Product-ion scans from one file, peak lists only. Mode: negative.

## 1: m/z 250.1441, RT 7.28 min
strong (>30%): 250.144
weak (<5%): 206.161 205.158 165.956 145.966 130.942 120.959 96.959 95.933 84.990 80.964 79.956

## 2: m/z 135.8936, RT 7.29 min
strong (>30%): 135.894
medium (5-30%): 99.925 92.024 80.964
weak (<5%): 105.959 100.925 93.034 79.956

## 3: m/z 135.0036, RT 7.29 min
strong (>30%): 99.925 92.024

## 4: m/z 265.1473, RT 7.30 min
strong (>30%): 265.147 96.959

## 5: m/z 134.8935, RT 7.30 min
strong (>30%): 134.893
weak (<5%): 99.925 92.025

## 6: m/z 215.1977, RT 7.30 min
strong (>30%): 215.197
weak (<5%): 96.959

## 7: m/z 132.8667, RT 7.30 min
strong (>30%): 132.867
weak (<5%): 115.920 115.002 71.013 65.013

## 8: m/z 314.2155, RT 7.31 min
strong (>30%): 270.252 269.249
medium (5-30%): 295.226 283.109 270.951 251.239 186.010 185.006 117.934 99.924 91.021 87.008
weak (<5%): 296.229 252.243 221.153 187.018 184.015 115.919 98.000 80.964 79.957 59.013

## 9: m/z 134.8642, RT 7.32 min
strong (>30%): 134.864
weak (<5%): 99.925 92.025

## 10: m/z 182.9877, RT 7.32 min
strong (>30%): 112.985 68.995
medium (5-30%): 119.050
weak (<5%): 153.006 123.007 113.988 79.956

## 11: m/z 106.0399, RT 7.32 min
strong (>30%): 106.040
medium (5-30%): 65.013 64.018
weak (<5%): 79.956

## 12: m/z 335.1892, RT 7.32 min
strong (>30%): 335.190 96.959 80.964 79.956
medium (5-30%): 291.199 82.960
weak (<5%): 255.180 253.217 227.203 122.975 99.925 98.955 95.933 78.958

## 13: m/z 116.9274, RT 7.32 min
strong (>30%): 116.927
medium (5-30%): 99.925
weak (<5%): 100.925

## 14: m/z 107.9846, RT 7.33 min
strong (>30%): 65.013
medium (5-30%): 79.956 67.029 66.017 65.997
weak (<5%): 107.983 82.029 80.964 66.009 64.006 58.029

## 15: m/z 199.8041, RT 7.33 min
strong (>30%): 199.804 164.834 162.837
weak (<5%): 165.836 163.839 161.840 139.941 97.929 87.007 84.008 59.012

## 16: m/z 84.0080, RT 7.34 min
strong (>30%): 84.008
weak (<5%): 68.001 66.958

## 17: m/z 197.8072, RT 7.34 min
strong (>30%): 197.806 162.837 160.841
weak (<5%): 163.839 161.842 133.065 126.904

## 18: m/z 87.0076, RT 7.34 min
strong (>30%): 87.007
medium (5-30%): 59.013
weak (<5%): 72.992 58.054

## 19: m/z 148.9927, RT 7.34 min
strong (>30%): 84.008 74.989
medium (5-30%): 122.030 121.029 115.044 93.000

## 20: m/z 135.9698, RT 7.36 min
strong (>30%): 135.971
medium (5-30%): 100.924 99.925 93.034 92.024 80.964
weak (<5%): 105.959 93.028 79.956 78.958

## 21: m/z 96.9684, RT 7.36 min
strong (>30%): 78.958
medium (5-30%): 96.968
weak (<5%): 81.952 79.956

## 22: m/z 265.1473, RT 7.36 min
strong (>30%): 265.147 96.959

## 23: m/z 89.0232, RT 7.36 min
strong (>30%): 89.023
weak (<5%): 87.008 76.004 71.013 60.992

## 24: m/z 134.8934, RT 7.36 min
strong (>30%): 134.893
weak (<5%): 99.925 92.024 80.964

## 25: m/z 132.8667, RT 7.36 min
strong (>30%): 132.867
weak (<5%): 115.920 115.002 91.029 71.013 65.013

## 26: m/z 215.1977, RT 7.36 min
strong (>30%): 215.197
weak (<5%): 108.044 96.959

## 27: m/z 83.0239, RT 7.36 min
strong (>30%): 83.024
weak (<5%): 68.000 66.958

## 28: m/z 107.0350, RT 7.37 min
strong (>30%): 107.036 79.956 65.013
medium (5-30%): 80.964

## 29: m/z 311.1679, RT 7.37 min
strong (>30%): 311.167
medium (5-30%): 184.018 183.012
weak (<5%): 198.033 197.026 170.003 96.959 79.956 74.024

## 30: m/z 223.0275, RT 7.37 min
strong (>30%): 223.026
medium (5-30%): 149.009 74.989
weak (<5%): 206.997 93.000

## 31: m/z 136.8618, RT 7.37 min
strong (>30%): 136.862
weak (<5%): 108.021 100.924 99.925 93.034 80.964 79.956 78.958

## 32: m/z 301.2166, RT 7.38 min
strong (>30%): 301.218 78.958
medium (5-30%): 284.995 283.206 217.073
weak (<5%): 285.993 285.133 282.996 268.960 266.963 257.228 254.255 134.987 96.959 79.956 59.013

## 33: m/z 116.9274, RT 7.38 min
strong (>30%): 116.927
medium (5-30%): 99.925
weak (<5%): 100.925

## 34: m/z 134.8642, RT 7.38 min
strong (>30%): 134.864
weak (<5%): 99.925 92.024

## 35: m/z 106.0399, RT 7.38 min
strong (>30%): 106.039 79.956 65.013

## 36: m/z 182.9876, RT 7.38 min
strong (>30%): 112.985 68.994
medium (5-30%): 119.050
weak (<5%): 153.006 123.007 113.988 96.959 79.956

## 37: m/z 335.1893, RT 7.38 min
strong (>30%): 335.189 96.959 80.964 79.956
weak (<5%): 291.199 253.218 227.203 111.928 82.960

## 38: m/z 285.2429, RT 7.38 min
strong (>30%): 255.232
medium (5-30%): 285.243 256.238 221.153
weak (<5%): 239.238 237.221 227.199 78.958 75.007 59.013

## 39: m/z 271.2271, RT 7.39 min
strong (>30%): 271.228 225.223
medium (5-30%): 226.224 59.013
weak (<5%): 253.217 225.201 223.204

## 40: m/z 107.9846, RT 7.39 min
strong (>30%): 79.956 65.013
medium (5-30%): 107.983 80.964 67.029 66.017 66.009 65.997

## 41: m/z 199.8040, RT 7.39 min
strong (>30%): 199.804 164.834 162.837
weak (<5%): 165.835 163.839 161.843 139.941 97.930 87.007 84.008 59.013

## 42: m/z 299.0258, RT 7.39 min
strong (>30%): 282.996
medium (5-30%): 299.023 283.996 266.963 253.252 185.006 184.015 183.012 149.009
weak (<5%): 297.246 281.246 268.941 267.964 255.232 254.254 225.223 211.205 185.022 150.987 141.127 74.024 59.013

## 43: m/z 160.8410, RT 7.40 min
strong (>30%): 160.842 117.927
medium (5-30%): 118.926 116.946 116.928 115.948 101.922 100.925 99.924
weak (<5%): 141.866 133.050 115.919 114.948 89.024 87.953 87.008 85.938 73.028 71.013 61.987 59.013

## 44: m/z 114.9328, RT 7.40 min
strong (>30%): 114.933
medium (5-30%): 97.931
weak (<5%): 99.925 71.049 71.013 68.994 59.013

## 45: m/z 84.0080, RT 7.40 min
strong (>30%): 84.008
medium (5-30%): 65.000
weak (<5%): 72.992 64.004 50.006

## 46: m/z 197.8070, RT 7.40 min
strong (>30%): 197.806 162.837 160.841
weak (<5%): 163.839 161.842 133.065

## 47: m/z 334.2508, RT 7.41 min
strong (>30%): 96.959 80.964 79.956
weak (<5%): 291.198 111.928 95.933 82.960 61.987

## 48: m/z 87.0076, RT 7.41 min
strong (>30%): 87.007
weak (<5%): 72.992 61.942 59.013

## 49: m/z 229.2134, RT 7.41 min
strong (>30%): 229.212
weak (<5%): 229.268 229.160 228.206

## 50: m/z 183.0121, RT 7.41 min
strong (>30%): 183.012 112.985 68.994
medium (5-30%): 119.050 79.956
weak (<5%): 153.006 145.861 123.007 120.053 113.988 96.959

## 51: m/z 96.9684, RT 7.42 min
strong (>30%): 78.958
weak (<5%): 81.952 79.956

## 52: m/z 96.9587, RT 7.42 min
strong (>30%): 96.959 78.958
weak (<5%): 81.952 79.956

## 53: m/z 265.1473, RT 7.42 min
strong (>30%): 265.146 96.959

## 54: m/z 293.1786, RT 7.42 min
strong (>30%): 293.178 96.959

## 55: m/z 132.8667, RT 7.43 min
strong (>30%): 132.867
weak (<5%): 115.002 91.029 71.013 65.013

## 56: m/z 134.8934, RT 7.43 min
strong (>30%): 134.893
medium (5-30%): 92.024
weak (<5%): 107.035 99.925 80.964

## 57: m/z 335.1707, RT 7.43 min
strong (>30%): 96.959 80.964
medium (5-30%): 111.928 79.956
weak (<5%): 271.208 95.934 82.960 63.962

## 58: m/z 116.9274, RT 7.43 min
strong (>30%): 116.927
medium (5-30%): 99.925
weak (<5%): 100.925

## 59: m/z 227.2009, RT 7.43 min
strong (>30%): 227.199
weak (<5%): 78.958

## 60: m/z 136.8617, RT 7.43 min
strong (>30%): 136.862
weak (<5%): 108.021 99.925 93.034 80.964 79.956 78.958

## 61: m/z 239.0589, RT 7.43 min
strong (>30%): 223.029
medium (5-30%): 224.027 91.021
weak (<5%): 206.997 179.056 170.003 169.986 149.009 96.958 93.001 74.990 59.013

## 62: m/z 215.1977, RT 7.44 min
strong (>30%): 215.197
weak (<5%): 178.902 177.902 153.127 112.922 108.044 96.959 80.964 79.956 59.013

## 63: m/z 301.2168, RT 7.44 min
strong (>30%): 78.958
medium (5-30%): 301.218 284.990
weak (<5%): 283.206 282.997 268.962 257.226 256.237 134.987 59.013

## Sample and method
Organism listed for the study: Rattus norvegicus
Instrument: Thermo Q Exactive HF-X Orbitrap
Preparation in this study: Cells washed with PBS, quenched in methanol, extracted with methanol:water 4:1 by freeze-thaw, reconstituted in methanol:water 7:3. HSS T3 reversed-phase UPLC, Q Exactive HF-X, positive and negative ESI, full scan m/z 75-1000 with data-dependent MS2.
This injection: method: negative ion mode, reversed phase HSS T3; chromatography: Reversed phase; ACQUITY UPLC HSS T3 (100 x 2.1mm,1.8um); material: Rat H9C2 cell line
Title: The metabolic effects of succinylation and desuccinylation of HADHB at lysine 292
